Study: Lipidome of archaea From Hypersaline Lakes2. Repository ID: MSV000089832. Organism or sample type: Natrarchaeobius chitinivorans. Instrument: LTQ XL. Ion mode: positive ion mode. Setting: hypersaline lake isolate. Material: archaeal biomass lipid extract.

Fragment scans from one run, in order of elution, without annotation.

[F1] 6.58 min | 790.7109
- [175.1788,8]
- [233.1190,15]
- [291.2610,11]
- [349.2814,11]
- [407.4020,10]
- [465.1431,9]
- [483.4355,4]
- [523.2247,6]
- [581.3775,4]
- [715.5099,4]
- [773.5165,100]
- [774.5824,37]

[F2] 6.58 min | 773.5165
- [173.1280,8]
- [175.1579,64]
- [233.1560,80]
- [291.2027,100]
- [309.3538,10]
- [349.1923,70]
- [350.2733,8]
- [367.3105,23]
- [407.2863,90]
- [408.2988,11]
- [425.3531,35]
- [465.2054,46]
- [466.2372,9]
- [483.5915,23]
- [484.5366,8]
- [523.2503,52]
- [524.3660,9]
- [541.4425,24]
- [580.7748,9]
- [581.5882,12]
- [599.5219,11]
- [600.5325,10]
- [639.4103,18]
- [657.5234,14]
- [697.3576,9]
- [715.4863,54]
- [716.6025,21]
- [755.6043,12]

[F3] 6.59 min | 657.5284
- [173.0321,7]
- [175.0946,84]
- [231.1632,5]
- [233.0959,100]
- [234.1311,8]
- [291.2109,85]
- [292.2775,7]
- [309.2089,20]
- [349.1432,70]
- [350.1863,8]
- [367.3462,43]
- [368.3949,6]
- [407.1770,71]
- [408.2907,11]
- [425.3241,27]
- [465.2882,31]
- [483.4033,23]
- [484.5106,6]
- [523.1523,9]
- [541.4164,13]
- [581.4459,9]
- [599.4543,36]
- [600.5596,12]
- [639.2018,5]

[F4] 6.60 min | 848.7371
- [175.1841,7]
- [233.2264,18]
- [291.1415,14]
- [349.2883,12]
- [407.1843,17]
- [465.2830,11]
- [523.2819,11]
- [541.5414,5]
- [581.3783,5]
- [639.2365,4]
- [773.4751,7]
- [831.5422,100]
- [832.5140,40]

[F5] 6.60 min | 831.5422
- [231.1329,10]
- [233.0794,100]
- [275.3037,12]
- [291.1031,92]
- [299.7220,10]
- [331.2933,8]
- [348.3534,10]
- [349.2861,58]
- [367.1396,19]
- [407.2322,70]
- [408.2621,10]
- [425.3857,7]
- [465.3135,68]
- [466.3425,10]
- [483.4724,30]
- [523.2564,80]
- [541.5834,37]
- [581.3506,29]
- [590.9731,10]
- [599.4005,24]
- [639.3538,19]
- [640.3715,14]
- [658.8691,13]
- [697.2952,17]
- [715.5002,20]
- [773.4957,64]
- [774.6284,27]
- [812.9929,12]

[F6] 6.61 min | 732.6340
- [175.1270,8]
- [233.1945,11]
- [291.1591,11]
- [349.2396,10]
- [407.1835,10]
- [465.3659,8]
- [523.3134,5]
- [715.4936,100]
- [716.4985,31]

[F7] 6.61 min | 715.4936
- [173.1892,9]
- [175.1749,81]
- [231.0872,19]
- [233.1604,100]
- [234.1750,9]
- [291.2103,85]
- [292.2987,7]
- [309.3344,9]
- [349.1264,76]
- [350.2681,9]
- [367.3877,31]
- [407.2269,75]
- [408.2530,10]
- [425.2631,37]
- [426.1928,4]
- [464.7892,21]
- [465.4017,36]
- [466.4627,13]
- [483.4689,24]
- [523.3590,35]
- [541.4360,15]
- [542.4913,5]
- [581.3388,20]
- [599.4417,24]
- [639.3604,5]
- [657.5026,40]
- [658.5518,10]
- [697.4050,7]

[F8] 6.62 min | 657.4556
- [173.1258,9]
- [175.1505,88]
- [176.1489,7]
- [231.1600,9]
- [233.1553,100]
- [234.2528,9]
- [291.1355,83]
- [292.2299,13]
- [309.3423,15]
- [349.1969,62]
- [350.3411,10]
- [367.3831,35]
- [368.2689,5]
- [407.0443,53]
- [408.2602,12]
- [425.4624,31]
- [465.1206,32]
- [466.1561,5]
- [483.4433,18]
- [484.5504,5]
- [523.3067,18]
- [541.4287,15]
- [581.2368,5]
- [599.4159,39]
- [600.4696,10]

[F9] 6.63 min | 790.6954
- [175.1363,10]
- [233.0957,17]
- [291.2311,12]
- [349.1533,11]
- [406.4758,8]
- [407.2759,12]
- [425.3020,4]
- [465.1279,10]
- [523.2928,8]
- [715.4214,5]
- [773.4941,100]
- [774.4891,35]

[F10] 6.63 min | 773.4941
- [173.1504,8]
- [175.0761,52]
- [231.2702,10]
- [233.0816,100]
- [289.0189,7]
- [291.1148,79]
- [292.1169,7]
- [309.2599,7]
- [349.1422,76]
- [367.3037,14]
- [407.2344,76]
- [408.3980,7]
- [425.3068,41]
- [465.2553,59]
- [466.2841,15]
- [483.4587,32]
- [523.2716,41]
- [524.3876,5]
- [541.4460,24]
- [542.3480,5]
- [581.2996,19]
- [599.5888,9]
- [639.3246,7]
- [657.4501,16]
- [715.4620,48]
- [716.6365,15]
- [754.6048,7]
- [755.4239,8]

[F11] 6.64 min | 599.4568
- [173.1835,11]
- [175.0569,100]
- [176.1373,6]
- [231.1811,6]
- [233.1365,98]
- [234.1937,13]
- [251.2788,7]
- [291.1512,77]
- [292.1316,13]
- [309.3291,38]
- [349.1439,82]
- [350.3239,11]
- [367.2652,30]
- [407.2256,47]
- [408.2980,7]
- [425.3319,28]
- [465.1723,18]
- [483.4724,14]
- [523.3613,4]
- [541.4173,44]
- [542.3841,8]
- [579.5248,5]
- [581.0242,6]

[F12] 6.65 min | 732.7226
- [175.1664,10]
- [233.1571,13]
- [291.1576,12]
- [349.1995,10]
- [407.1351,11]
- [465.2614,9]
- [523.1988,4]
- [657.5110,5]
- [715.4338,100]
- [716.4280,37]

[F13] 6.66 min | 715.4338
- [159.1878,10]
- [173.2138,8]
- [175.0956,93]
- [231.1203,7]
- [233.1725,100]
- [234.2052,5]
- [291.1469,71]
- [292.1965,9]
- [349.2430,89]
- [367.3426,28]
- [406.6967,11]
- [407.3014,43]
- [408.1823,6]
- [425.3861,34]
- [465.1757,47]
- [466.3026,9]
- [483.4433,24]
- [523.3630,12]
- [541.4658,25]
- [581.2311,14]
- [599.5419,14]
- [639.2422,6]
- [657.4427,49]
- [658.4988,8]
- [697.4043,10]

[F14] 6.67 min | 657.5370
- [173.1689,7]
- [175.1322,84]
- [176.1188,6]
- [231.0812,6]
- [233.0600,100]
- [234.1967,8]
- [251.2735,4]
- [291.1954,83]
- [292.2990,9]
- [309.3333,17]
- [349.1440,80]
- [350.2048,10]
- [367.4238,34]
- [368.2995,5]
- [407.2024,65]
- [408.2417,7]
- [425.3313,24]
- [426.2357,6]
- [465.1438,33]
- [466.2691,4]
- [483.5175,25]
- [484.3979,6]
- [523.3292,18]
- [541.3568,12]
- [581.5607,6]
- [599.4740,48]
- [600.5950,7]
- [639.2180,8]

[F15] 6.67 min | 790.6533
- [175.1501,12]
- [233.1719,16]
- [291.2244,14]
- [349.1688,14]
- [406.4370,10]
- [407.2559,13]
- [425.3441,5]
- [465.2991,11]
- [483.3286,6]
- [523.2035,8]
- [715.4122,7]
- [772.9287,13]
- [773.5437,100]
- [774.5436,41]

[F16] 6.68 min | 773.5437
- [175.1821,72]
- [231.1513,15]
- [233.1649,96]
- [289.1714,11]
- [291.2153,100]
- [309.1347,11]
- [349.2078,75]
- [367.3903,22]
- [407.2492,78]
- [408.4058,11]
- [425.3668,39]
- [426.4512,11]
- [465.2829,68]
- [466.4952,7]
- [483.3112,45]
- [522.7339,15]
- [523.3365,28]
- [524.3207,7]
- [541.5832,22]
- [581.3057,25]
- [639.1906,17]
- [657.4384,22]
- [697.5334,7]
- [715.4833,44]
- [716.3444,20]
- [754.5489,7]
- [755.6672,13]
- [756.6412,8]

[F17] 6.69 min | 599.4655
- [173.2231,7]
- [175.0585,89]
- [176.1280,5]
- [231.1112,6]
- [233.2167,100]
- [234.2333,10]
- [251.2193,10]
- [291.1635,79]
- [292.1760,8]
- [309.2993,32]
- [349.1812,72]
- [350.2848,8]
- [367.3340,36]
- [368.3613,6]
- [407.0838,31]
- [408.2100,6]
- [425.3969,29]
- [426.4574,5]
- [465.2001,15]
- [466.4384,4]
- [483.4850,15]
- [484.3965,5]
- [523.0597,6]
- [541.3400,34]
- [542.5335,8]
- [581.3945,6]

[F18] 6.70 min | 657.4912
- [159.1568,7]
- [173.1482,8]
- [175.0999,81]
- [231.1868,9]
- [233.0864,100]
- [234.2218,8]
- [271.2601,4]
- [289.1005,5]
- [291.1259,90]
- [292.2458,11]
- [309.3149,23]
- [349.1419,57]
- [350.1778,11]
- [367.4285,33]
- [407.2226,51]
- [408.2174,9]
- [425.3958,35]
- [426.3982,7]
- [465.2088,37]
- [466.2286,8]
- [483.3987,28]
- [523.1937,13]
- [541.4655,13]
- [542.5329,5]
- [581.3577,4]
- [599.3893,43]
- [600.4924,9]

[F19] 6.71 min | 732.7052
- [175.1458,9]
- [233.1068,12]
- [291.1880,12]
- [349.2228,11]
- [368.4479,4]
- [407.1229,10]
- [465.3119,8]
- [715.4350,100]
- [716.5056,33]

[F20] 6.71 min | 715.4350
- [159.1599,9]
- [173.1332,8]
- [175.1698,79]
- [231.2500,10]
- [233.1355,100]
- [234.0186,7]
- [291.2477,88]
- [292.2443,8]
- [309.2438,11]
- [349.0504,69]
- [350.1063,7]
- [367.3631,35]
- [407.1475,75]
- [408.2411,8]
- [424.7935,13]
- [425.4389,43]
- [465.2585,65]
- [466.2555,6]
- [483.3680,33]
- [523.2069,29]
- [541.3981,18]
- [581.3417,7]
- [582.4705,6]
- [599.3565,11]
- [639.4878,7]
- [657.4501,45]
- [658.4408,8]
- [697.2618,10]

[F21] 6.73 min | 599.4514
- [173.1747,10]
- [175.0980,89]
- [176.1970,7]
- [231.1148,7]
- [233.1785,100]
- [251.2728,11]
- [291.0872,70]
- [292.2136,7]
- [349.1712,68]
- [350.3813,9]
- [367.3449,30]
- [368.3924,5]
- [407.2390,30]
- [408.2246,5]
- [425.4974,27]
- [426.4208,4]
- [465.2794,17]
- [483.3362,16]
- [523.2618,9]
- [541.3806,35]
- [542.4351,10]
- [579.6347,4]
- [581.2944,6]

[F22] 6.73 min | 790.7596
- [175.1005,10]
- [233.1682,17]
- [291.3489,11]
- [349.1682,14]
- [367.4304,5]
- [407.3477,10]
- [425.3714,4]
- [465.1713,10]
- [483.4308,5]
- [523.2550,7]
- [715.5305,9]
- [772.9048,21]
- [773.5536,100]
- [774.5856,33]

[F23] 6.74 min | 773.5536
- [173.1333,8]
- [175.2160,65]
- [231.1601,17]
- [233.2068,98]
- [234.1781,21]
- [291.2228,100]
- [292.3427,8]
- [309.2290,11]
- [349.0872,74]
- [407.2741,88]
- [408.3063,13]
- [425.4937,44]
- [426.3640,10]
- [465.2562,70]
- [466.2634,19]
- [483.3765,37]
- [523.3047,46]
- [524.3950,7]
- [541.2503,22]
- [581.3401,25]
- [599.5762,26]
- [639.3209,8]
- [657.4348,21]
- [697.3289,8]
- [715.4725,70]
- [716.5491,23]
- [755.4604,23]
- [756.6595,11]

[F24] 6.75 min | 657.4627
- [159.1714,7]
- [173.2220,8]
- [175.2166,100]
- [176.1893,6]
- [217.2513,7]
- [231.1742,9]
- [233.0731,99]
- [234.1380,11]
- [251.2778,5]
- [291.1824,91]
- [292.0973,10]
- [309.3441,30]
- [349.1497,81]
- [350.1954,10]
- [367.3698,50]
- [407.1826,59]
- [408.2559,11]
- [425.4676,27]
- [465.2124,44]
- [466.2238,8]
- [483.4195,23]
- [523.1688,13]
- [541.3316,20]
- [581.3572,5]
- [599.4766,49]
- [600.5579,10]

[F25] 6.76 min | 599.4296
- [159.1296,8]
- [173.0358,9]
- [175.1992,100]
- [231.2511,5]
- [233.1085,89]
- [234.2674,7]
- [251.2385,12]
- [291.1871,84]
- [292.3150,6]
- [309.2514,24]
- [349.1582,70]
- [350.1971,12]
- [367.3755,31]
- [407.1983,36]
- [408.3645,6]
- [425.2841,23]
- [426.4176,6]
- [465.1472,18]
- [466.1970,6]
- [483.4222,19]
- [484.4936,4]
- [541.4397,46]
- [542.4885,8]
- [581.3694,8]

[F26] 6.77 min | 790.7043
- [175.1052,12]
- [233.2013,17]
- [291.1974,13]
- [349.1880,14]
- [406.4429,17]
- [407.3707,15]
- [425.4045,5]
- [465.1552,10]
- [483.4270,6]
- [523.2310,8]
- [581.2691,4]
- [715.5490,8]
- [772.8883,17]
- [773.5023,100]
- [774.5306,38]

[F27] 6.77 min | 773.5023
- [175.1463,81]
- [231.1346,8]
- [233.2042,100]
- [291.1244,71]
- [293.3029,8]
- [349.3113,80]
- [350.3383,13]
- [367.3804,29]
- [407.1301,83]
- [408.0963,16]
- [425.4999,42]
- [444.8253,7]
- [457.4915,8]
- [465.2546,69]
- [466.4175,10]
- [483.2944,45]
- [484.3478,9]
- [523.3699,61]
- [541.5791,39]
- [561.0516,11]
- [581.2084,22]
- [599.3837,15]
- [639.4160,22]
- [657.4810,20]
- [697.1600,7]
- [715.4742,88]
- [753.4241,14]
- [755.5239,30]

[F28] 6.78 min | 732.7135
- [175.0800,11]
- [233.1409,15]
- [291.1480,11]
- [349.1195,10]
- [368.4360,4]
- [407.2735,10]
- [425.2803,5]
- [465.2124,8]
- [523.2097,4]
- [657.4377,6]
- [714.9305,9]
- [715.5679,100]
- [716.4972,32]

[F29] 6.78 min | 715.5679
- [159.1474,10]
- [173.1198,13]
- [175.1281,91]
- [217.1861,8]
- [231.2785,9]
- [233.2548,100]
- [234.0874,8]
- [235.2464,10]
- [291.2336,90]
- [309.2707,24]
- [349.2312,68]
- [350.0374,12]
- [367.3068,46]
- [407.2837,94]
- [408.4604,9]
- [425.3102,52]
- [426.5021,12]
- [465.1552,60]
- [466.0987,17]
- [483.3490,28]
- [523.2821,31]
- [541.5068,20]
- [581.3720,12]
- [599.0156,10]
- [599.7168,8]
- [657.5640,66]
- [658.4117,13]
- [697.3068,9]

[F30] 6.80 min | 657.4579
- [173.1611,8]
- [175.0455,100]
- [176.0349,6]
- [231.0738,10]
- [233.1461,95]
- [234.2330,10]
- [251.3100,4]
- [291.1928,76]
- [292.1768,11]
- [309.3335,21]
- [349.2440,76]
- [350.2926,9]
- [367.2905,48]
- [368.3282,6]
- [406.6602,11]
- [407.2735,54]
- [408.2907,6]
- [425.3954,27]
- [465.2258,28]
- [466.2865,8]
- [483.2808,19]
- [523.2923,13]
- [541.4423,21]
- [599.5071,41]
- [600.6496,8]
- [637.5722,4]
- [639.4193,7]
